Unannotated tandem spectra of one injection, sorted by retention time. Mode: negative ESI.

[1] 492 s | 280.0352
strong (>30%): 96.9693 78.9593

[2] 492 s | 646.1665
strong (>30%): 96.9693 280.0364
medium (5-30%): 176.9348 78.9593 194.9500 323.0207 628.2360

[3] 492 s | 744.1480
strong (>30%): 194.9480 280.0341
medium (5-30%): 378.0099 96.9693 176.9385 646.1618 622.0386

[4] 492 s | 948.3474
strong (>30%): 948.3356
medium (5-30%): 766.1326 194.9441 280.0317
weak (<5%): 96.9707 377.9990 565.0503 583.0510 930.3303 930.3688 176.9292 381.9843 565.0269 667.0408 748.0927 748.1196 766.1520 827.2670 930.3045 931.1876 945.3264

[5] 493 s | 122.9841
strong (>30%): 78.9581

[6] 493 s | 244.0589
strong (>30%): 78.9581 95.9632 60.9916
medium (5-30%): 96.9679 123.9906 59.0140 122.9834 152.0106

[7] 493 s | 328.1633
strong (>30%): 145.1007 78.9606
medium (5-30%): 60.9960 95.9618 96.9721 111.0064 266.0439 43.0021 56.9989 118.9515 123.9921
weak (<5%): 59.0129 80.9558 110.0240 122.9850 152.0020 167.0312 168.0387 172.0422 178.0524 222.0526 238.0472

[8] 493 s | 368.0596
strong (>30%): 128.0331 74.0077 171.0741 86.0267
medium (5-30%): 169.0567 64.9517 41.9990 127.0905 120.0128 151.9881 153.0693 249.0569 145.1024 71.9944 78.9568 125.0757 151.0524 215.0648 231.0406

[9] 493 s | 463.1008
strong (>30%): 96.9679
medium (5-30%): 78.9581 128.0347 280.0317 171.0797

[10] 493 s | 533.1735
strong (>30%): 96.9679 533.1740 404.1262 239.0672 386.1231 128.0411 257.0814
medium (5-30%): 78.9556 146.0433 194.9402 213.0890 280.0364 323.0156 350.0949 368.1041 384.9698 515.1465 515.1753

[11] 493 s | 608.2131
strong (>30%): 168.0424 242.0791
medium (5-30%): 304.0611 59.0118 78.9581 386.9850 404.9995 425.0764 364.0070 426.0184
weak (<5%): 272.0848 283.0472 323.0232 384.9781 385.0002 385.9685 502.1695 533.1609

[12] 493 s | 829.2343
strong (>30%): 280.0294
medium (5-30%): 646.1510 646.1760 96.9721 168.0387 242.0770 463.1121 608.0856 628.1443 829.2403 445.1081 463.0879

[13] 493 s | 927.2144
strong (>30%): 280.0364 194.9441 646.1653 744.1317 829.2161 96.9679 378.0044 829.2606
medium (5-30%): 561.0792 726.1383 927.2126 176.9310 647.1622 561.0558 628.1302 830.2441 78.9543 359.9969 463.0818 543.0535 628.1548 628.1760 727.1155 745.1477 767.2570 867.1530

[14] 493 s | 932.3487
strong (>30%): 932.3541
weak (<5%): 914.3234 826.2730 914.3701 194.9460 280.0458 443.1448 829.2363 927.5935 96.9651 267.1061 285.1100 341.1013 378.0044 508.3601 561.0792 565.0402 628.1936 646.1475 826.3215 827.2993 915.3476 929.4003

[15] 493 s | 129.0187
strong (>30%): 78.9606

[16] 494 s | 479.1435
strong (>30%): 128.0331 111.0108 221.0633 350.0949
medium (5-30%): 245.0616 263.0659 332.0891 78.9643 134.0339 155.0015 171.0778 350.1054 96.9596 129.0176 158.9237 199.0025 201.0694 211.0714 215.0627 264.0970 282.0292 288.0882 294.9954 332.1019 344.1001 379.9959 443.1182 461.1245

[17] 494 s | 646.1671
strong (>30%): 96.9679 280.0317
medium (5-30%): 78.9593 168.0424 608.0822 242.0770
weak (<5%): 190.9507 267.1061 304.0611 386.9795 401.1234 435.1152 445.0903 463.0909 646.1689

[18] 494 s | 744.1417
strong (>30%): 194.9480 280.0341
medium (5-30%): 96.9721 176.9348 378.0017 646.1581

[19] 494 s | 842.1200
strong (>30%): 194.9480 378.0236
medium (5-30%): 744.1623 280.0364 646.1546 561.0725 176.9329 475.9852 96.9665 359.9969 659.0518

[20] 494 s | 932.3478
strong (>30%): 932.3499
weak (<5%): 826.2407 378.0126 914.3361 194.9402 285.1195 749.1229 826.2972 914.3574 929.4218 341.1091 501.3386 561.0526 565.0402 566.0594 827.2548

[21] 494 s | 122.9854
strong (>30%): 78.9619
medium (5-30%): 122.9867

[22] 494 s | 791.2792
strong (>30%): 304.0614 175.0188 128.0364 143.0482 179.0477 272.0874 628.1414 168.0389 628.1625 242.0772
medium (5-30%): 210.0847 160.0097 306.0763 426.0217 78.9606 105.9938 146.0485 153.0729 185.0613 197.0511 210.1010 226.0891 97.0427 134.0519 143.0633 155.0839 158.9309 166.0992

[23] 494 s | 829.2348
strong (>30%): 280.0390 646.1623
medium (5-30%): 96.9694 628.1519 463.1034 829.2451
weak (<5%): 78.9619 242.0772 272.0874 304.0589 306.0468 445.0937

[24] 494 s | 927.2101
strong (>30%): 280.0343 646.1659 829.2249 194.9521 744.1323 378.0075 561.0830
medium (5-30%): 628.1589 96.9708 176.9312 359.9998 378.0348 463.0944 543.0638 726.1276 745.1407 830.2205 830.2529 190.9509 445.0877 548.1774 647.1700 811.2167 829.1763

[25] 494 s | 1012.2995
strong (>30%): 829.2330 1012.3053 628.1448 646.1694
medium (5-30%): 811.2206 280.0320 194.9462 628.1730 378.0130 463.1095 628.1871 830.2205 646.1302

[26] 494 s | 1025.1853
strong (>30%): 927.2006 829.2410
medium (5-30%): 744.1476 842.1011 744.1744 829.2693 280.0437 726.1086 194.9423 561.0663 745.1522 646.1373 646.1588 646.1909 744.1016 842.0848 928.2235 1012.3321
weak (<5%): 176.9331 377.9993 562.0720 628.1237 659.0235 659.0740 726.1427 811.1846 811.2287 826.6090

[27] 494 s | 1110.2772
strong (>30%): 1110.2712 1012.2874 927.2092
medium (5-30%): 909.1988 744.1438 829.2451 561.0863 726.1162 744.1630 96.9666 280.0343 829.2734 909.1606 1013.2667 1013.3159
weak (<5%): 176.9312 194.9403 378.0102 543.0572 561.0397 646.1445 646.1909 726.1503 744.1055 744.1974 811.2167 811.2367 830.2125

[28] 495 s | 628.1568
strong (>30%): 445.0966 202.9508 262.0211 78.9619
medium (5-30%): 168.0407 248.0093 386.0323 122.9789 190.9451 323.0159 386.0130 445.0551 446.0873 525.0521

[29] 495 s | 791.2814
strong (>30%): 628.1555 242.0772 168.0443 306.0443 445.0848
medium (5-30%): 202.9468 262.0279 351.0976 425.0768 426.0304 608.0446 608.2179 731.2596 786.2151 78.9594 122.9835 241.0529 351.1187 425.1521 445.1115 463.0823 548.1708 548.2037 629.1771 646.1837 672.1826

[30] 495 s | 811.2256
strong (>30%): 628.1589
medium (5-30%): 242.0815 386.0157 445.0848 306.0517 811.2247 168.0407 202.9428 341.9767 358.9528 424.9725 548.1938 608.2075 626.1602 628.0392 628.0674

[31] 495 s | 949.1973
strong (>30%): 766.1332 583.0583 949.2064 628.1484 748.1317
medium (5-30%): 216.9318 445.0759 565.0407 628.1695 628.1942 280.0343 381.9654 399.9905 583.0854 748.0663

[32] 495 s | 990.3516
strong (>30%): 990.3627
weak (<5%): 280.0320 541.3395 565.0341 748.0817 807.0838

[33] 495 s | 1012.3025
strong (>30%): 829.2370 1012.3142 646.1588 811.2367
medium (5-30%): 280.0320 628.1519 830.2368 990.3671 829.1722 463.1034 826.6292 830.2691 990.4069 994.2888 646.1159

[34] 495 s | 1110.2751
strong (>30%): 1110.2805 1012.2829 927.2092 829.2370
medium (5-30%): 744.1400 909.2158 646.1552 194.9423 280.0202 280.0390 726.1313 744.1706 811.2167 829.1885 909.2454 928.1893 377.9993 561.0797 744.0825 811.1606 829.1520 830.2246 891.1847 927.2734 990.3671 1013.2980 1050.1982 1050.2802

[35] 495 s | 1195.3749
strong (>30%): 1012.3053 1012.2561
medium (5-30%): 994.3065 829.2249 628.1484 646.1694 811.2087 829.2693 1110.2618 280.0296 744.1131 811.1807 811.2567 828.1004 927.2006 994.1958 995.2638 1013.2891 1135.3145 1177.3510 1178.3636

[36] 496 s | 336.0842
strong (>30%): 78.9605 95.9632
medium (5-30%): 86.0280 96.9679 123.9952 111.0063 120.0143 122.9912 128.0331 167.0293 171.0778 171.0888 41.9981 60.9905 74.0052 128.0379 152.0089 152.9927

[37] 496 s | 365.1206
strong (>30%): 78.9555 96.9665
medium (5-30%): 120.0082 128.0283 140.0124 168.0369 182.0513

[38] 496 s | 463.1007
strong (>30%): 96.9679
medium (5-30%): 78.9593 280.0434

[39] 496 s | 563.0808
strong (>30%): 380.0204 282.0339
medium (5-30%): 194.9519 96.9665 158.9236 176.9310 196.9562
weak (<5%): 78.9568 201.0155 264.0262 280.0269 283.0424 361.9991 476.0801

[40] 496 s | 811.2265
strong (>30%): 628.1617 628.1406
medium (5-30%): 386.0098 445.0843 628.0596 262.0253 282.0433 380.0149 158.9165 248.0046 323.0281 362.0017 380.0314 445.0576 525.0611 628.0314

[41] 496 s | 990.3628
strong (>30%): 972.3626 442.0007 445.0665 628.1301 628.1476 628.1723 808.0851 929.4386

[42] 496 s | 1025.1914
strong (>30%): 744.1506 927.1995
medium (5-30%): 842.0920 829.2198 990.3748 194.9401 377.9961 561.0524 561.0657 726.1418 829.1875 990.3129 176.9273 378.0180 475.9820 543.0631 646.1687 659.0263 726.1002 744.0586 745.1437 842.0634 843.0913 928.1754 928.2053 965.1333 965.1595 991.3434

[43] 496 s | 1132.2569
strong (>30%): 1132.2567 931.1915 949.1403 949.1749
medium (5-30%): 949.2312 990.3261 194.9440 565.0434 744.1620 748.1039 766.1168 829.2482 931.1401 950.1795 1114.2297

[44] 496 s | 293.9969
strong (>30%): 78.9580 59.0140
medium (5-30%): 111.0078 168.0423 122.9834 110.9856

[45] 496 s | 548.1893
strong (>30%): 122.9850 171.0796 128.0363 74.0064 86.0254 96.9693 120.0113 168.0423 249.0502
medium (5-30%): 61.9887 78.9605 127.0857 151.9811 169.0548 202.9446 262.0208 280.0269 306.0538

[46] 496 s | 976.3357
strong (>30%): 976.3276
medium (5-30%): 958.3224
weak (<5%): 813.2220 861.2953 958.3746 122.9865 194.9440 229.0394 813.2340 958.3442 973.2523

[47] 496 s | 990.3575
strong (>30%): 990.3571
medium (5-30%): 976.3495
weak (<5%): 972.3101 972.3451 976.3013 976.3979 808.1251 898.4174 973.3093 976.2749 977.3729 987.2200

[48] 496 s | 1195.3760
strong (>30%): 1012.3130 990.3482
medium (5-30%): 994.2877 829.2360 990.3129 994.2610 1177.3254 96.9679 994.3364 1177.4170 603.7620 811.2477 829.2037 829.2684 976.3583 990.4057 995.2493 1013.3013

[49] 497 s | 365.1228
strong (>30%): 78.9543 96.9748 101.9989 175.0186 96.9638 111.0078 120.0082 121.9711 140.0074 168.0424 182.0248

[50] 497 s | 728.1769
strong (>30%): 242.9435 178.9723 381.9706 565.0536 96.9748 280.0341 425.9981 565.0269

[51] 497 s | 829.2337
strong (>30%): 280.0317 646.1546
medium (5-30%): 628.1549 96.9679 463.1061
weak (<5%): 78.9606 611.1422 740.1927

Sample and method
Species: Homo sapiens
Mass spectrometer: ABI Sciex 6600 TripleTOF
Genotype: wild type
Strain: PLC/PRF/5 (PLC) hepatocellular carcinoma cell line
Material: Cultured cells
Run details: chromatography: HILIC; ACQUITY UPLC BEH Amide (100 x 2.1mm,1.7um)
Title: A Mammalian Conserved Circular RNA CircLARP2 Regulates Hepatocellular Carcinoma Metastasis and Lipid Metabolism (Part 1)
